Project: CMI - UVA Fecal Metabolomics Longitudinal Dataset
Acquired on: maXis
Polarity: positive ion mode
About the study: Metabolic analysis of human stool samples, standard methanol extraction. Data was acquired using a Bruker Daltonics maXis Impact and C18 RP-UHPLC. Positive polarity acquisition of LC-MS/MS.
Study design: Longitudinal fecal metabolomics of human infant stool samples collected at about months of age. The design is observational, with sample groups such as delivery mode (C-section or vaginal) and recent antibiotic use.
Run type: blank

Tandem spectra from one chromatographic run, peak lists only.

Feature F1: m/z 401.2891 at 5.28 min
mz, abundance
401.2868, 100
399.0810, 21
292.9808, 13
244.8811, 14
228.9955, 15
219.0559, 12
163.0757, 15
150.0714, 13
137.0978, 12
105.0316, 30

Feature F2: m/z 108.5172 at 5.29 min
mz, abundance
105.0147, 21
96.0107, 36
90.9044, 6
87.0058, 100
86.9694, 17
86.0049, 16
77.9910, 15

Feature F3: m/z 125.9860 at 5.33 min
mz, abundance
116.9738, 8
114.0074, 15
113.0286, 11
112.9450, 15
110.9723, 6
88.0217, 10
84.9592, 100

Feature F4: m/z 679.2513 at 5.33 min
mz, abundance
531.0693, 13
426.0365, 12
407.0488, 13
366.1347, 24
365.1334, 100
338.1139, 15
337.1564, 12
337.1062, 67
250.9728, 14
193.9835, 13

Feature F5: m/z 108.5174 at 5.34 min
mz, abundance
105.0382, 11
105.0162, 9
97.0287, 3
96.0098, 85
95.0115, 7
90.9003, 16
87.0031, 100
77.9996, 12
77.0197, 12

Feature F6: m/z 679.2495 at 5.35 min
mz, abundance
569.4162, 10
441.0995, 9
407.2233, 13
393.9254, 10
366.1383, 16
365.1387, 100
358.3617, 12
353.3126, 13
337.1058, 82
157.0864, 9

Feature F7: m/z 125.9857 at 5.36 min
mz, abundance
116.9692, 10
99.0754, 11
88.0236, 9
84.9584, 100
84.9282, 11
75.9450, 7

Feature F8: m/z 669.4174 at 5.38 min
mz, abundance
669.4178, 100
552.0731, 5
550.0690, 5
541.0089, 4
474.0142, 5
347.1674, 7
271.1608, 4
263.1667, 5
195.0715, 4
160.9959, 7

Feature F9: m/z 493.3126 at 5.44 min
mz, abundance
493.3142, 100
442.5406, 5
276.9606, 6
259.1179, 5
199.0896, 6
172.0670, 4
160.9892, 8
155.0665, 5
85.0596, 5
81.0699, 6

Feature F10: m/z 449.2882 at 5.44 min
mz, abundance
449.2882, 100
408.0518, 7
407.0672, 15
368.1350, 6
337.1107, 6
334.9499, 6
334.1037, 7
287.9064, 5
192.9889, 5
160.9910, 10

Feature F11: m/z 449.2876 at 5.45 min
mz, abundance
449.2870, 100
407.0605, 15
372.9713, 13
342.9690, 11
328.0542, 9
296.0031, 12
243.0947, 11
200.9531, 10
196.9486, 14
149.0486, 11

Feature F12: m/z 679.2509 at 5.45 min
mz, abundance
555.0532, 11
438.9323, 12
389.1031, 11
366.1417, 36
365.1346, 100
353.3049, 21
338.1047, 32
337.1044, 38
211.0957, 11
201.0435, 11

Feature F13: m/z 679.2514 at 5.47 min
mz, abundance
605.5601, 15
495.0406, 14
445.1306, 14
411.9931, 14
399.0926, 14
366.1405, 15
365.1361, 100
337.1079, 71
249.0969, 14
228.1263, 15

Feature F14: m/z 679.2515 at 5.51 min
mz, abundance
486.0273, 9
442.4890, 9
378.9571, 9
366.1394, 19
365.1363, 100
337.1040, 53
267.0664, 8
256.8310, 11
219.0058, 11
197.0154, 9

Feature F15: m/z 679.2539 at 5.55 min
mz, abundance
463.0444, 13
366.1500, 23
365.1374, 100
356.1600, 14
337.1089, 96
186.1209, 17
175.0365, 23
150.8933, 13
123.0398, 13
112.9174, 15

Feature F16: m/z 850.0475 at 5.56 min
mz, abundance
850.0519, 9
811.0266, 7
808.9896, 25
808.0095, 100
563.9580, 9
543.9609, 8
248.9135, 7
246.9221, 13
165.9450, 11
132.8843, 7

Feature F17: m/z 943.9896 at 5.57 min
mz, abundance
943.9981, 100
910.8246, 13
473.8912, 15
426.0771, 19
423.8988, 14
413.9761, 14
365.1259, 16
312.9226, 19
289.9689, 13
164.0809, 19

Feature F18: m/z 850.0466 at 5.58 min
mz, abundance
850.0434, 13
809.0055, 15
808.0042, 100
676.0352, 11
675.9844, 17
563.9630, 15
256.9639, 11
249.8958, 10
247.9327, 10
165.9502, 9

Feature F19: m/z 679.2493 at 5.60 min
mz, abundance
574.9680, 11
471.0059, 13
448.8926, 13
378.1628, 11
367.1390, 13
366.1355, 26
365.1403, 100
365.1031, 18
337.1115, 53
292.9926, 12

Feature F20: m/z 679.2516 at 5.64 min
mz, abundance
498.9605, 14
431.2418, 12
366.1492, 26
365.1380, 100
338.1046, 16
337.1061, 59
276.0019, 13
273.0720, 13
233.0528, 15
214.9894, 15

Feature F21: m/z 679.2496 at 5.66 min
mz, abundance
571.1194, 10
457.9669, 11
445.0118, 16
414.4070, 11
366.1410, 19
365.1396, 100
337.1049, 89
337.0646, 11
155.0961, 11
149.0254, 10

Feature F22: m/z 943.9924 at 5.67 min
mz, abundance
943.9918, 100
745.1138, 15
554.7492, 15
499.1013, 14
462.5404, 15
389.0509, 14
337.1010, 18
271.9985, 14
254.8542, 16
215.2115, 16

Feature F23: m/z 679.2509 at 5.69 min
mz, abundance
677.4703, 16
568.1890, 15
516.0305, 16
495.1541, 18
366.1365, 25
365.1342, 100
353.3043, 21
337.1080, 89
330.9774, 16
303.8551, 14

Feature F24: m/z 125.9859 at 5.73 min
mz, abundance
117.9653, 8
116.9722, 27
115.0176, 13
105.0355, 14
92.0282, 10
84.9582, 100
84.0477, 13
79.0189, 26

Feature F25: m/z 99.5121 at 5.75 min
mz, abundance
98.0084, 10
96.0096, 21
95.0116, 15
90.9478, 26
88.9995, 13
88.0048, 100
87.0030, 43
85.0218, 16
81.9375, 8
77.9982, 31

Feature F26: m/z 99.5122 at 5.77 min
mz, abundance
97.0068, 24
96.0095, 100
87.0036, 30
85.0222, 18

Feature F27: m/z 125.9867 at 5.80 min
mz, abundance
116.9665, 19
85.9635, 20
85.0223, 13
84.9610, 100
84.0442, 10

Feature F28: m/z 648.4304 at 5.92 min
mz, abundance
648.4290, 21
491.2817, 11
338.1080, 13
337.1028, 100
267.9979, 5
233.1909, 7
197.0763, 6
155.0112, 5
133.0858, 7
131.0733, 5

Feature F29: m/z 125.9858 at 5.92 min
mz, abundance
117.9752, 11
116.9663, 23
111.0475, 18
97.9430, 11
84.9599, 100
81.0516, 9

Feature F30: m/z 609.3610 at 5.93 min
mz, abundance
609.3630, 100
606.4144, 4
563.3795, 6
479.0271, 4
331.1247, 8
305.1065, 4
237.0724, 4
199.0598, 4
191.0370, 4
177.0237, 4

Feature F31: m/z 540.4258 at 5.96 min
mz, abundance
540.4208, 100
341.3285, 48
340.3189, 74
283.2608, 94
232.9281, 17
205.0678, 21
205.0009, 18
170.9416, 18
111.9787, 20
102.0907, 56

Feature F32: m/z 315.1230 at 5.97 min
mz, abundance
286.0134, 3
281.7162, 3
259.0509, 3
209.9751, 3
150.0645, 11
149.0589, 100
139.0043, 4
106.0352, 3
105.0321, 12
77.0373, 6

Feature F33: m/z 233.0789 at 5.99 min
mz, abundance
233.0767, 100
217.1070, 11
212.2289, 15
191.0685, 12
190.9966, 11
188.0992, 16
183.0980, 11
178.9890, 13
134.1006, 11
105.0320, 15

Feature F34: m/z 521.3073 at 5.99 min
mz, abundance
521.3098, 100
518.3716, 9
507.5004, 10
391.2660, 10
337.1194, 13
316.1875, 9
216.0579, 8
199.0596, 9
151.0075, 10
121.0649, 10

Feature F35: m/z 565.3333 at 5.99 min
mz, abundance
565.3281, 100
438.9255, 9
427.2091, 7
354.0772, 8
307.9532, 9
287.1450, 9
180.0076, 7
174.9908, 7
170.0882, 9
150.0654, 8

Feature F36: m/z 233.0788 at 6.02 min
mz, abundance
233.0757, 100
212.1481, 14
175.0270, 17
169.9521, 11
160.9867, 13
133.9762, 12
131.9721, 12
123.0793, 12
118.9620, 11
109.0629, 13

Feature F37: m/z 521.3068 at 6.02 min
mz, abundance
521.3041, 100
507.4983, 35
451.4902, 46
409.1789, 18
395.4807, 16
253.0295, 15
237.1253, 19
227.0922, 14
152.9808, 16
139.0043, 16

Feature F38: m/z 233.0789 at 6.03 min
mz, abundance
233.0788, 100
230.0799, 14
208.9338, 18
206.9779, 10
191.0193, 11
178.0474, 12
139.0037, 10
107.0020, 14
106.0362, 9
105.0339, 9

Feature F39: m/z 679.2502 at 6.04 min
mz, abundance
397.0608, 13
386.8709, 13
366.1393, 55
365.1354, 100
354.3189, 15
338.1082, 23
337.1101, 80
197.8553, 15
184.0875, 14
117.9912, 17

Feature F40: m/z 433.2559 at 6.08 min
mz, abundance
433.2539, 100
392.2231, 10
387.7292, 13
341.0109, 11
324.0905, 12
275.7173, 12
272.1882, 10
269.9100, 13
204.9986, 12
131.0033, 15

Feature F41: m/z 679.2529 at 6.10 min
mz, abundance
576.0088, 14
541.0723, 13
367.1584, 15
366.1417, 40
365.1354, 100
338.1110, 18
337.1081, 49
306.0986, 13
247.0886, 13
190.9240, 13

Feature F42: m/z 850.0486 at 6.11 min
mz, abundance
850.0438, 19
809.0119, 29
808.0031, 100
676.0205, 15
563.9536, 14
420.8860, 10
420.0750, 10
303.0230, 11
248.9152, 12
227.9242, 15

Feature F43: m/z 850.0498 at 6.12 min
mz, abundance
850.0609, 14
808.0033, 100
675.9781, 16
431.9767, 12
339.9379, 9
320.9185, 10
248.9133, 16
245.9378, 24
228.9060, 15
227.9308, 20

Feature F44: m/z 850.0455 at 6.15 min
mz, abundance
809.0137, 17
808.0029, 100
675.9784, 18
543.9499, 11
490.0432, 10
411.9389, 12
337.1074, 13
299.9231, 14
245.9371, 10
229.9228, 11

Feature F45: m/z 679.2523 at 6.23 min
mz, abundance
399.1060, 7
377.9863, 8
366.1425, 17
365.1333, 100
338.1108, 10
337.1101, 70
337.0033, 11
302.9546, 7
184.0742, 9
175.1101, 7

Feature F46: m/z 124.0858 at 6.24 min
mz, abundance
124.0853, 100
116.9719, 4
115.9631, 8
93.9535, 10
83.0592, 12
79.0519, 8

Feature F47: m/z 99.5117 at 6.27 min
mz, abundance
98.0085, 53
97.0321, 24
97.0100, 100
96.0332, 17
96.0088, 55
90.0080, 28
88.0088, 32
86.9045, 18
78.0013, 27
75.0262, 16

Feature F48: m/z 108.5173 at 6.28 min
mz, abundance
100.0054, 24
96.0081, 62
88.9258, 11
87.0052, 79
77.9980, 100

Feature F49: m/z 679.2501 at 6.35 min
mz, abundance
677.5692, 10
643.4582, 10
421.1856, 11
366.1445, 29
365.1390, 100
339.1042, 11
337.1043, 67
271.8671, 10
241.0159, 11
167.0427, 10

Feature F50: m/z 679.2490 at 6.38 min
mz, abundance
583.3287, 7
366.1368, 8
365.1329, 100
337.1045, 23
272.0926, 7
203.8969, 7
184.0749, 11
117.9725, 8
104.0737, 7
86.0970, 7

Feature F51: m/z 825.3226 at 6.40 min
mz, abundance
566.5616, 2
513.2178, 7
512.2162, 32
511.2118, 100
511.1127, 3
393.1570, 2
375.0264, 2
339.1203, 2
337.1061, 11
246.9238, 2

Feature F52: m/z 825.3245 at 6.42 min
mz, abundance
513.2231, 5
512.2195, 24
511.2094, 100
391.1583, 3
338.1072, 5
337.1044, 11

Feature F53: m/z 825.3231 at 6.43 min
mz, abundance
822.0220, 6
813.5121, 2
747.0348, 3
513.2170, 4
512.2115, 43
511.2129, 100
511.1613, 4
391.1470, 5
338.1071, 4
337.1042, 11

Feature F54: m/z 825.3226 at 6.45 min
mz, abundance
823.0183, 4
529.2162, 4
520.9478, 4
513.2108, 6
512.2144, 45
511.2090, 100
391.1510, 5
338.1053, 7
337.1061, 16
184.0717, 3

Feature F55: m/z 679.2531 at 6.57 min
mz, abundance
589.1427, 16
383.7975, 17
366.1359, 57
365.1360, 100
365.0802, 19
339.1239, 17
337.1089, 45
243.0979, 15
184.0739, 17
124.9982, 17

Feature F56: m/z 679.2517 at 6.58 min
mz, abundance
643.1274, 7
366.1404, 20
365.1367, 100
338.1832, 9
338.1135, 12
337.1033, 33
267.0176, 7
259.9702, 7
205.9268, 7
184.0701, 8

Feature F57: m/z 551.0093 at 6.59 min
mz, abundance
539.4859, 33
537.4982, 33
536.9976, 56
528.9950, 38
497.4775, 32
480.9962, 100
229.9184, 32
133.9773, 36
115.9633, 44
95.0117, 57

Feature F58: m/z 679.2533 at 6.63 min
mz, abundance
677.4812, 15
655.9366, 8
366.1522, 16
365.1388, 100
338.2131, 8
337.1084, 40
325.1248, 7
238.0337, 9
184.0760, 15
149.0557, 8

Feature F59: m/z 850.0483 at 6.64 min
mz, abundance
850.0512, 18
809.0198, 19
808.0010, 100
807.9118, 12
675.9744, 14
543.9598, 8
451.9547, 7
435.0561, 12
428.2021, 8
175.9878, 8

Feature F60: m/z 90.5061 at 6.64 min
mz, abundance
89.0026, 37
88.0221, 27
88.0033, 100
84.9451, 10
83.9928, 5
79.0001, 30
77.9962, 18

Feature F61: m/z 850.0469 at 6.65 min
mz, abundance
850.0440, 14
809.0197, 23
808.0002, 100
675.9868, 11
431.9719, 7
317.9375, 9
268.9261, 7
245.9378, 13
228.9047, 8
183.9507, 8

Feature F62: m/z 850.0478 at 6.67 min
mz, abundance
850.0497, 12
809.0042, 17
808.0037, 100
694.0038, 8
675.9813, 25
657.9740, 6
322.2452, 7
322.2057, 7
245.9371, 24
219.0290, 7

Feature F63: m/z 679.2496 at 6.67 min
mz, abundance
677.4871, 15
366.1349, 13
366.1002, 8
365.1353, 100
365.0944, 12
365.0687, 9
338.1023, 11
337.1028, 38
262.1569, 8
192.0179, 9

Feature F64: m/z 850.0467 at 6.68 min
mz, abundance
850.0344, 10
809.0069, 12
807.9979, 100
675.9858, 11
543.9633, 7
523.9554, 6
460.8982, 8
299.9250, 7
175.9874, 7
97.0627, 9

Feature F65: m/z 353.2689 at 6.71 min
mz, abundance
351.1787, 27
336.3400, 32
332.3059, 28
331.3063, 32
313.2926, 100
143.0878, 24
131.0882, 25
95.0485, 23
95.0143, 30
77.0045, 26

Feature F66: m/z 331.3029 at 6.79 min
mz, abundance
313.2960, 15
293.0793, 11
208.8647, 14
207.1158, 10
173.1262, 10
150.0590, 15
149.0582, 100
123.1163, 11
116.9725, 12
99.0632, 41

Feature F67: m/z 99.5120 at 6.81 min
mz, abundance
97.9992, 12
97.0109, 44
89.0006, 16
88.0026, 100
84.9428, 11
79.0002, 17
78.9867, 17
77.0041, 7

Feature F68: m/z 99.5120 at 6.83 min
mz, abundance
97.9998, 7
97.0071, 99
88.0039, 100
78.9954, 6

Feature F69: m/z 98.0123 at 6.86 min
mz, abundance
96.0114, 86
88.0039, 100
87.0029, 35
86.0059, 44
78.9985, 30

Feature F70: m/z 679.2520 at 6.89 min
mz, abundance
677.4449, 7
541.8254, 9
366.1435, 20
366.0820, 9
365.1371, 100
338.1120, 11
337.1066, 70
257.0049, 8
233.9007, 8
105.0336, 9

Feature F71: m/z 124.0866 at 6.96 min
mz, abundance
124.0853, 100
116.9760, 19
115.9664, 15
109.0623, 14
96.0429, 8
83.9376, 12
83.0829, 11
77.0382, 22

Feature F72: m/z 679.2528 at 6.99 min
mz, abundance
365.1382, 100
361.2713, 16
353.2793, 16
338.1222, 25
337.1052, 60
253.0340, 12
221.9920, 15
215.0203, 12
163.1155, 12
162.9040, 14

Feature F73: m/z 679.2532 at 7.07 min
mz, abundance
638.3156, 13
637.3130, 14
474.2654, 10
393.1029, 13
365.1336, 100
353.2892, 15
338.1106, 23
337.1013, 32
315.7235, 10
279.1184, 11

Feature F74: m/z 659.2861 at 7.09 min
mz, abundance
659.2910, 100
656.5978, 9
638.6149, 7
408.2521, 6
344.9859, 6
338.1327, 6
319.9246, 6
282.2829, 7
209.0837, 8
80.9480, 7

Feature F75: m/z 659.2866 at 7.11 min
mz, abundance
659.2887, 100
620.5953, 10
554.3639, 7
400.2026, 7
393.1833, 10
380.7523, 6
338.0968, 11
316.1639, 6
295.0353, 7
211.0974, 6

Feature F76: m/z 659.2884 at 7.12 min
mz, abundance
659.2917, 100
640.3179, 10
639.6064, 10
579.6638, 13
522.5308, 12
282.2827, 13
229.0943, 13
164.0760, 11
143.0028, 12
124.0429, 10

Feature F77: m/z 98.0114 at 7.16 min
mz, abundance
89.0017, 35
88.0044, 100
84.9452, 26

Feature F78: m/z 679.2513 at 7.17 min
mz, abundance
410.3987, 10
366.1389, 10
365.1378, 100
353.2918, 7
338.1081, 11
337.1051, 49
228.1866, 7
220.0316, 8
183.9775, 8
127.0392, 7

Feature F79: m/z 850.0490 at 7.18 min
mz, abundance
850.0514, 8
810.0034, 7
809.0125, 13
808.0002, 100
675.9767, 13
299.9255, 6
264.2699, 7
245.9375, 6
228.9068, 8
227.9281, 8

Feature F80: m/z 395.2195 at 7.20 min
mz, abundance
367.2027, 100
349.1929, 40
205.0193, 19
199.0274, 22
188.9960, 16
184.9828, 18
177.0056, 17
174.9940, 18
158.9771, 17
130.9971, 18

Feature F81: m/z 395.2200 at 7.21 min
mz, abundance
369.1908, 32
367.2013, 31
351.1894, 32
349.1920, 75
331.1754, 100
184.9886, 34
174.9917, 23
158.9951, 46
116.9707, 33
115.9599, 27

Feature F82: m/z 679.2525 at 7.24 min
mz, abundance
471.8448, 7
366.1326, 16
365.1361, 100
337.1054, 34
277.2126, 8
221.0516, 7
204.0995, 7
137.1349, 9
131.0712, 7
121.0663, 10

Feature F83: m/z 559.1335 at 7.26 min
mz, abundance
559.1368, 100
529.9011, 9
470.9100, 9
357.0732, 11
342.1091, 9
265.0235, 8
207.0478, 9
195.1395, 8
187.0173, 8
164.9800, 8

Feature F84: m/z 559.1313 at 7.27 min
mz, abundance
559.1309, 100
374.1059, 5
373.1075, 10
358.0585, 5
357.0696, 5
355.0713, 5
301.0688, 6
225.0374, 4
223.0646, 4
209.0166, 4

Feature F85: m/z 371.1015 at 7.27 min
mz, abundance
355.0690, 100
331.3030, 69
313.2979, 40
286.0117, 16
285.0102, 42
267.0011, 25
222.1530, 14
222.0143, 13
191.0036, 25
91.0553, 14

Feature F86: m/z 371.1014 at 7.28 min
mz, abundance
356.0621, 33
355.0710, 74
331.3027, 23
303.0246, 33
286.0108, 42
285.0103, 100
268.9780, 26
266.9978, 26
225.0441, 20
91.0581, 71

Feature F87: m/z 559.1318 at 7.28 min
mz, abundance
559.1326, 100
374.0958, 6
357.0814, 4
301.0816, 5
301.0514, 4
299.0703, 6
268.9987, 4
227.0384, 5
226.0419, 4
193.1609, 4

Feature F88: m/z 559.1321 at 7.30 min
mz, abundance
559.1339, 100
417.0340, 4
415.9491, 4
357.0683, 10
356.0705, 3
355.0705, 3
301.0607, 5
267.0063, 4
223.0225, 3
207.2357, 4

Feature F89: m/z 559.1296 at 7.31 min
mz, abundance
559.1313, 100
501.1753, 8
396.4695, 10
371.0936, 14
357.0691, 9
356.0718, 10
226.0419, 25
117.9533, 8
106.0795, 9
100.0836, 10

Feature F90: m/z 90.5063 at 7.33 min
mz, abundance
88.0035, 100
87.0064, 31
79.9948, 36
78.9980, 35

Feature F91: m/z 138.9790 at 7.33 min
mz, abundance
121.9595, 17
121.0860, 13
121.0671, 13
120.9533, 18
116.9684, 100
96.8919, 5

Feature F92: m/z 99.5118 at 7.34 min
mz, abundance
98.0077, 35
97.9512, 8
97.0092, 100
92.9467, 8
89.0040, 22
88.0038, 60
83.0903, 7
82.0643, 10
78.9975, 15

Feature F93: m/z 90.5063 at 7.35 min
mz, abundance
88.0036, 100
85.5203, 38
80.9941, 20
79.5013, 31
78.9993, 45

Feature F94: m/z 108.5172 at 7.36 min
mz, abundance
107.0125, 40
106.0182, 68
98.0164, 81
89.9996, 32
88.0029, 100
87.0042, 32
85.0052, 45

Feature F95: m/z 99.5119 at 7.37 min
mz, abundance
98.0061, 58
97.0941, 10
97.0589, 6
97.0085, 100
92.9140, 8
89.0002, 13
88.0028, 51
78.9981, 10

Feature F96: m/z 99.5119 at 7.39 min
mz, abundance
98.0049, 34
97.0082, 100
89.9512, 8
89.0075, 7
88.0045, 49
87.0045, 14
79.0004, 29

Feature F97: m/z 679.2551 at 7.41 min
mz, abundance
677.4384, 10
536.5366, 11
520.9587, 9
491.2284, 10
366.1331, 19
365.1370, 100
337.1052, 61
228.9086, 8
172.9302, 8
97.0640, 9

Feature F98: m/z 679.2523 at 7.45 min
mz, abundance
366.1436, 38
365.1359, 100
337.1075, 72
325.1917, 9
207.9678, 9
179.1321, 10
177.1197, 10
138.0537, 9
109.1016, 16
81.0677, 10

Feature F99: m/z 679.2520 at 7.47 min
mz, abundance
599.9818, 9
537.5405, 14
536.5425, 10
505.2751, 8
366.1434, 34
365.1319, 100
353.2785, 11
337.1057, 25
174.9887, 10
95.0832, 10

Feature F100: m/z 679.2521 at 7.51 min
mz, abundance
677.4466, 7
537.5502, 8
536.5334, 23
366.1390, 16
365.1399, 100
353.2909, 15
337.1008, 28
181.0487, 6
156.9888, 6
138.0560, 6

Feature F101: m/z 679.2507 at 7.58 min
mz, abundance
537.5483, 19
536.5460, 30
366.1394, 14
365.1368, 100
353.2988, 8
338.1093, 10
337.1036, 39
280.2618, 8
162.9080, 7
123.0273, 11

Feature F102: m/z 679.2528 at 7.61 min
mz, abundance
590.6623, 9
537.5500, 10
536.5427, 27
367.1478, 10
366.1425, 16
365.1393, 100
349.6602, 9
338.1131, 25
337.1037, 60
115.9720, 8

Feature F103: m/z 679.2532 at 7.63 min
mz, abundance
536.5472, 20
367.7190, 11
367.1704, 10
366.1396, 25
365.1383, 100
337.1066, 89
234.9093, 11
184.0746, 10
165.0028, 12
126.0319, 10

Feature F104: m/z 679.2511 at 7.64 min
mz, abundance
537.5651, 9
536.5456, 24
366.1353, 34
365.1406, 100
349.1450, 8
338.1091, 22
337.1032, 21
215.8896, 8
193.7669, 9
187.0437, 10

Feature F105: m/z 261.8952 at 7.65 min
mz, abundance
261.8971, 79
248.1342, 57
233.9131, 51
230.8693, 40
220.8831, 55
202.8606, 46
201.0760, 37
171.0197, 48
140.0685, 39
115.9642, 100

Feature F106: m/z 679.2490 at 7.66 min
mz, abundance
537.5630, 12
536.5452, 15
519.5292, 12
366.1418, 32
365.1364, 100
365.1007, 14
353.7220, 11
338.0995, 15
337.1037, 38
177.0629, 12

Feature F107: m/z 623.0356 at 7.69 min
mz, abundance
623.0400, 81
393.9684, 48
289.9442, 54
247.9301, 41
245.9345, 100
243.9400, 43
228.9140, 54
227.9240, 45
225.9323, 44
125.9891, 69

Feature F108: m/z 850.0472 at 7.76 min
mz, abundance
809.0128, 11
808.0030, 100
676.9842, 7
675.9776, 17
366.1380, 7
247.9318, 8
246.9226, 10
227.9256, 16
212.9144, 9
111.9780, 7

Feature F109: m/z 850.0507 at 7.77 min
mz, abundance
850.0474, 10
809.0031, 14
808.0043, 100
675.9911, 11
299.9233, 5
246.9189, 5
245.9369, 7
236.9539, 4
212.9136, 7
207.9139, 5

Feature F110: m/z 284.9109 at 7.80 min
mz, abundance
279.9020, 34
263.8926, 35
261.8936, 100
251.9119, 20
245.8787, 17
243.8848, 24
233.8983, 26
220.8655, 21
116.9722, 28
115.9630, 25

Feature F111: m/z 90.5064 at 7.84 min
mz, abundance
89.0015, 91
88.0013, 42
87.0057, 62
84.9495, 41
83.9375, 32
78.9995, 100

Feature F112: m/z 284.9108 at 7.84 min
mz, abundance
263.8928, 22
261.8971, 100
253.9041, 14
245.8837, 17
244.8862, 17
243.8862, 24
233.8987, 18
220.8686, 25
118.9691, 16
115.9650, 20

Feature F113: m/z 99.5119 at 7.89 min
mz, abundance
98.0013, 12
97.0094, 100
94.0009, 16
88.0038, 58

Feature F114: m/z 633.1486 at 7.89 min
mz, abundance
633.1503, 100
372.1045, 8
357.0711, 5
337.1010, 9
297.0831, 6
287.0072, 7
283.0482, 5
225.0634, 7
225.0428, 8
209.0085, 8

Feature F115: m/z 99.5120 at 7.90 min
mz, abundance
98.0088, 12
97.0090, 100
89.0020, 17
88.0029, 48
84.9958, 8
83.9964, 20
82.0673, 9
79.9957, 10
78.9985, 22
76.9361, 11

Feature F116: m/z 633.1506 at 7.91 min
mz, abundance
633.1544, 100
373.1016, 9
372.1114, 6
371.1044, 6
358.0715, 10
357.0687, 12
356.0648, 12
299.0593, 5
287.0066, 7
223.0640, 5

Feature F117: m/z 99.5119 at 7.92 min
mz, abundance
98.0118, 8
97.0092, 100
89.0016, 17
88.0032, 31
83.9973, 22
82.0287, 6
79.9954, 6
78.9984, 8

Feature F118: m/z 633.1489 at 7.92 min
mz, abundance
633.1550, 100
373.1041, 4
372.1145, 6
361.0321, 4
356.0720, 8
337.1121, 3
299.0856, 4
297.0828, 4
225.0582, 5
223.0582, 3
